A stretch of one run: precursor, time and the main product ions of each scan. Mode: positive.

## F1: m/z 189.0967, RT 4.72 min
50.899 [5%], 85.113 [5%]
92.047 [13%], 97.989 [6%]
106.978 [6%], 114.946 [5%]
119.060 [100%], 120.065 [17%]
123.078 [5%], 124.989 [6%]
125.105 [5%], 131.946 [5%]
132.070 [6%], 132.088 [5%]
146.083 [7%], 150.093 [13%]
150.968 [6%], 155.969 [5%]
156.066 [9%], 159.104 [10%]
161.084 [5%], 168.983 [5%]

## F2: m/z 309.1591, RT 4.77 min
163.034 [18%], 169.969 [18%]
181.084 [31%], 182.005 [17%]
184.179 [19%], 185.022 [21%]
186.934 [17%], 187.040 [25%]
191.114 [18%], 195.053 [19%]
203.101 [43%], 210.089 [29%]
211.098 [24%], 231.099 [18%]
242.979 [20%], 251.127 [31%]
253.107 [100%], 254.109 [18%]
267.083 [19%], 267.105 [17%]
279.030 [20%], 291.154 [17%]

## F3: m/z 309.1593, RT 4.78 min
119.084 [36%], 155.081 [35%]
161.089 [41%], 165.002 [34%]
169.101 [30%], 195.061 [39%]
199.153 [35%], 201.127 [38%]
203.042 [30%], 203.110 [47%]
213.123 [40%], 215.179 [61%]
225.163 [55%], 226.174 [34%]
228.154 [40%], 243.173 [100%]
244.179 [37%], 249.111 [38%]
251.126 [32%], 253.108 [94%]
271.168 [33%], 289.178 [68%]

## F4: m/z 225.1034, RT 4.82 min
91.053 [29%], 97.985 [21%]
105.067 [28%], 107.083 [33%]
113.060 [18%], 117.079 [19%]
123.079 [100%], 137.055 [17%]
145.099 [24%], 147.012 [17%]
147.108 [17%], 149.092 [30%]
151.132 [16%], 161.036 [18%]
163.916 [16%], 169.083 [16%]
170.070 [20%], 171.091 [18%]
179.062 [17%], 191.047 [20%]
191.142 [16%], 213.013 [17%]

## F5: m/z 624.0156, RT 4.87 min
477.993 [5%], 540.004 [11%]
558.020 [5%], 622.029 [100%]

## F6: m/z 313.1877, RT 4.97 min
95.090 [74%], 97.060 [71%]
105.064 [60%], 136.076 [59%]
145.106 [65%], 148.979 [77%]
149.020 [60%], 153.070 [57%]
159.019 [74%], 167.040 [59%]
169.037 [57%], 174.994 [64%]
185.030 [61%], 187.059 [60%]
191.148 [61%], 215.011 [67%]
241.117 [61%], 251.932 [67%]
256.807 [60%], 259.968 [55%]
266.086 [70%], 271.153 [100%]

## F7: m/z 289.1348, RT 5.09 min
100.992 [10%], 105.067 [13%]
122.032 [12%], 127.069 [11%]
131.952 [9%], 133.071 [11%]
145.065 [15%], 147.078 [11%]
151.159 [10%], 161.059 [100%]
162.061 [14%], 173.060 [37%]
174.093 [9%], 175.077 [15%]
185.926 [16%], 187.076 [31%]
188.078 [12%], 198.111 [12%]
204.885 [11%], 225.127 [21%]
235.088 [10%], 249.107 [12%]

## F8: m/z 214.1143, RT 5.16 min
90.947 [12%], 111.961 [7%]
112.956 [9%], 114.947 [26%]
119.091 [9%], 128.885 [7%]
131.946 [18%], 132.958 [100%]
133.970 [7%], 142.955 [14%]
149.124 [8%], 149.963 [11%]
150.968 [16%], 155.977 [15%]
158.924 [8%], 163.016 [7%]
163.143 [9%], 171.968 [8%]
174.962 [7%], 195.038 [8%]
195.085 [7%], 212.098 [9%]

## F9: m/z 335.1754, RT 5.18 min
99.972 [12%], 108.090 [11%]
112.084 [11%], 119.084 [16%]
130.077 [13%], 135.080 [25%]
146.066 [11%], 159.118 [18%]
161.101 [17%], 187.111 [24%]
212.161 [11%], 215.180 [22%]
225.167 [25%], 226.163 [14%]
228.154 [19%], 233.113 [12%]
243.173 [100%], 245.142 [12%]
266.943 [15%], 271.176 [18%]
287.137 [13%], 289.179 [28%]

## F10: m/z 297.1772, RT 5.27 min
105.068 [13%], 130.076 [16%]
131.087 [16%], 144.087 [12%]
145.100 [96%], 157.103 [19%]
159.115 [21%], 166.077 [17%]
167.087 [18%], 169.101 [13%]
181.104 [31%], 194.101 [17%]
195.117 [100%], 196.121 [14%]
209.133 [29%], 221.133 [19%]
235.149 [13%], 236.156 [70%]
237.163 [39%], 251.179 [35%]
252.184 [14%], 282.163 [37%]

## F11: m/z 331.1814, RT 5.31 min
129.071 [9%], 131.082 [9%]
143.088 [12%], 157.064 [12%]
157.103 [22%], 159.085 [10%]
161.095 [13%], 163.110 [7%]
171.081 [15%], 175.113 [8%]
188.086 [15%], 203.108 [100%]
204.110 [29%], 209.136 [10%]
211.112 [8%], 215.109 [21%]
216.116 [8%], 227.143 [24%]
229.126 [9%], 243.169 [8%]
313.184 [9%], 314.188 [10%]

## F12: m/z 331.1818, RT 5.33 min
145.065 [11%], 157.065 [7%]
157.102 [7%], 159.082 [5%]
160.087 [5%], 161.097 [9%]
171.081 [22%], 185.096 [6%]
188.083 [15%], 189.092 [5%]
203.108 [100%], 204.111 [14%]
209.132 [6%], 215.107 [18%]
227.144 [7%], 229.124 [14%]
267.174 [9%], 285.186 [8%]
313.182 [5%]

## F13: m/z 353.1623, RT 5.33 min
121.035 [78%], 125.094 [78%]
141.070 [80%], 153.065 [83%]
154.943 [91%], 170.917 [72%]
177.097 [86%], 185.133 [72%]
206.117 [75%], 255.089 [74%]
256.970 [100%], 269.193 [82%]
289.073 [77%], 291.908 [77%]
292.075 [86%], 313.102 [77%]
313.193 [83%], 314.205 [91%]
315.179 [85%], 316.933 [75%]
334.201 [77%], 351.203 [77%]

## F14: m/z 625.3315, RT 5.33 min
185.097 [33%], 186.100 [7%]
225.165 [5%], 249.162 [4%]
267.175 [12%], 313.181 [100%]
314.184 [22%], 315.185 [5%]
622.031 [36%], 623.033 [12%]

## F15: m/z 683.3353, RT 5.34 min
313.179 [12%], 314.184 [6%]
315.199 [4%], 331.186 [10%]
332.193 [12%], 353.174 [100%]
353.235 [5%], 354.177 [27%]
355.177 [5%], 488.249 [7%]

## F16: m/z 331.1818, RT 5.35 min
143.085 [4%], 145.064 [10%]
157.065 [5%], 157.099 [6%]
159.082 [7%], 161.096 [7%]
171.082 [19%], 172.085 [5%]
185.097 [4%], 188.083 [12%]
203.107 [100%], 204.112 [9%]
215.108 [14%], 227.146 [6%]
229.123 [11%], 252.153 [4%]
267.174 [7%], 285.187 [5%]
313.180 [6%]

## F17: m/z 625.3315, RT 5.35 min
159.079 [5%], 171.089 [5%]
185.095 [21%], 186.099 [6%]
193.116 [5%], 271.934 [8%]
291.945 [7%], 313.182 [48%]
314.184 [17%], 315.183 [7%]
331.976 [7%], 379.105 [5%]
383.065 [6%], 415.967 [6%]
456.003 [5%], 475.997 [9%]
477.979 [6%], 540.003 [28%]
541.007 [8%], 558.019 [11%]
622.028 [100%], 623.029 [45%]

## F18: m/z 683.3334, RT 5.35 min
147.046 [9%], 149.098 [8%]
153.095 [9%], 214.124 [8%]
269.147 [9%], 295.121 [8%]
314.181 [8%], 326.089 [9%]
331.192 [10%], 332.195 [12%]
333.188 [26%], 341.775 [10%]
350.235 [8%], 353.174 [100%]
354.177 [26%], 355.162 [17%]
361.031 [9%], 375.150 [12%]
510.228 [8%], 610.070 [9%]
624.114 [8%], 646.417 [9%]

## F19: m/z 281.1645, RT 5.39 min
98.973 [19%], 102.971 [10%]
105.072 [11%], 112.018 [11%]
116.051 [9%], 119.049 [9%]
119.091 [12%], 126.971 [10%]
138.961 [11%], 148.039 [9%]
151.037 [9%], 159.005 [11%]
162.121 [8%], 166.947 [9%]
171.065 [100%], 181.102 [9%]
183.013 [12%], 198.999 [9%]
219.047 [8%], 219.939 [8%]
229.077 [10%], 241.992 [12%]

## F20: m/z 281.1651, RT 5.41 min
98.950 [11%], 98.973 [12%]
119.048 [37%], 121.100 [11%]
133.098 [13%], 135.085 [11%]
148.993 [10%], 157.057 [11%]
159.084 [9%], 165.064 [9%]
167.079 [10%], 171.062 [100%]
172.073 [15%], 173.075 [20%]
178.997 [10%], 189.129 [9%]
201.083 [10%], 211.042 [11%]
213.868 [9%], 218.952 [12%]
229.821 [12%], 255.152 [9%]

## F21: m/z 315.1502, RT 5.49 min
105.067 [10%], 123.114 [14%]
129.075 [8%], 132.961 [11%]
146.064 [8%], 149.097 [10%]
157.029 [7%], 157.068 [16%]
171.078 [13%], 187.076 [100%]
188.082 [17%], 199.077 [32%]
209.133 [11%], 210.137 [11%]
211.115 [11%], 213.094 [17%]
251.140 [8%], 253.194 [15%]
271.167 [9%], 271.209 [10%]
288.061 [8%], 289.041 [8%]

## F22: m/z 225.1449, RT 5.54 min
66.047 [52%], 107.083 [59%]
112.085 [57%], 120.102 [51%]
122.076 [51%], 123.081 [62%]
129.071 [60%], 137.132 [59%]
140.021 [52%], 141.027 [77%]
144.028 [57%], 149.037 [54%]
152.090 [54%], 165.092 [53%]
166.039 [57%], 166.983 [52%]
177.089 [96%], 177.908 [56%]
194.112 [60%], 195.099 [100%]
196.115 [55%], 210.129 [93%]

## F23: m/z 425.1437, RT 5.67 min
105.074 [79%], 109.103 [77%]
161.059 [89%], 171.154 [88%]
173.983 [68%], 186.055 [91%]
191.172 [68%], 199.999 [70%]
213.781 [79%], 225.149 [91%]
227.212 [79%], 229.153 [98%]
232.937 [67%], 273.932 [89%]
285.189 [74%], 289.102 [97%]
305.106 [100%], 311.108 [68%]
321.099 [88%], 327.059 [70%]
341.930 [70%], 344.944 [88%]

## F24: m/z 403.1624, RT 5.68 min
92.058 [10%], 112.047 [9%]
118.974 [9%], 119.049 [100%]
120.053 [12%], 129.030 [11%]
145.063 [10%], 147.019 [11%]
166.000 [11%], 191.960 [10%]
205.173 [12%], 213.924 [9%]
219.209 [9%], 221.032 [10%]
224.052 [9%], 231.011 [9%]
265.110 [13%], 287.100 [9%]
337.068 [9%], 349.978 [10%]
352.027 [12%], 387.170 [9%]

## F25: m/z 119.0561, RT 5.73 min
92.027 [11%], 92.048 [21%]
97.987 [11%], 104.952 [13%]
119.058 [100%]

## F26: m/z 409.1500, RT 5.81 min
85.970 [68%], 118.970 [100%]
119.082 [80%], 135.120 [67%]
139.011 [67%], 200.990 [68%]
207.140 [79%], 216.143 [70%]
237.089 [86%], 241.074 [71%]
245.080 [68%], 263.001 [76%]
269.112 [71%], 295.056 [74%]
297.987 [70%], 313.152 [82%]
316.077 [89%], 349.145 [68%]
350.004 [71%], 352.102 [77%]
368.029 [73%], 370.918 [76%]

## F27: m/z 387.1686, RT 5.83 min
91.055 [4%], 93.068 [5%]
103.052 [5%], 105.069 [100%]
106.073 [14%], 119.048 [9%]
121.063 [20%], 147.068 [5%]

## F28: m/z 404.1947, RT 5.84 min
91.052 [8%], 93.068 [9%]
103.053 [7%], 105.069 [100%]
106.072 [9%], 111.042 [10%]
119.049 [8%], 121.064 [72%]
122.069 [5%], 129.055 [12%]
147.066 [10%], 153.030 [4%]
166.042 [9%], 185.013 [6%]
201.012 [4%], 267.123 [6%]
286.105 [5%], 387.173 [6%]

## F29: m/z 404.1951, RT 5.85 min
93.068 [20%], 103.051 [5%]
105.069 [100%], 106.072 [13%]
111.045 [21%], 112.045 [7%]
119.048 [5%], 119.085 [5%]
121.064 [81%], 122.065 [7%]
124.993 [5%], 129.055 [14%]
136.992 [5%], 142.999 [7%]
144.027 [10%], 147.065 [9%]
153.031 [6%], 159.085 [4%]
166.037 [6%], 185.014 [8%]
226.072 [6%], 267.122 [7%]

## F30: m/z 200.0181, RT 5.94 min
98.974 [100%], 99.974 [9%]
100.963 [9%], 116.948 [9%]
116.981 [21%], 118.965 [22%]
129.046 [12%], 133.971 [9%]
134.959 [20%], 139.980 [10%]
145.955 [10%], 149.061 [16%]
150.942 [10%], 152.969 [13%]
154.963 [11%], 155.974 [11%]
158.974 [13%], 167.104 [14%]
172.091 [10%], 177.076 [13%]
181.981 [10%], 186.130 [10%]

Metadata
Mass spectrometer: impact
Material: sea spray aerosol
Extract: aerosol headspace collection
Method: injection 10 uL
Study: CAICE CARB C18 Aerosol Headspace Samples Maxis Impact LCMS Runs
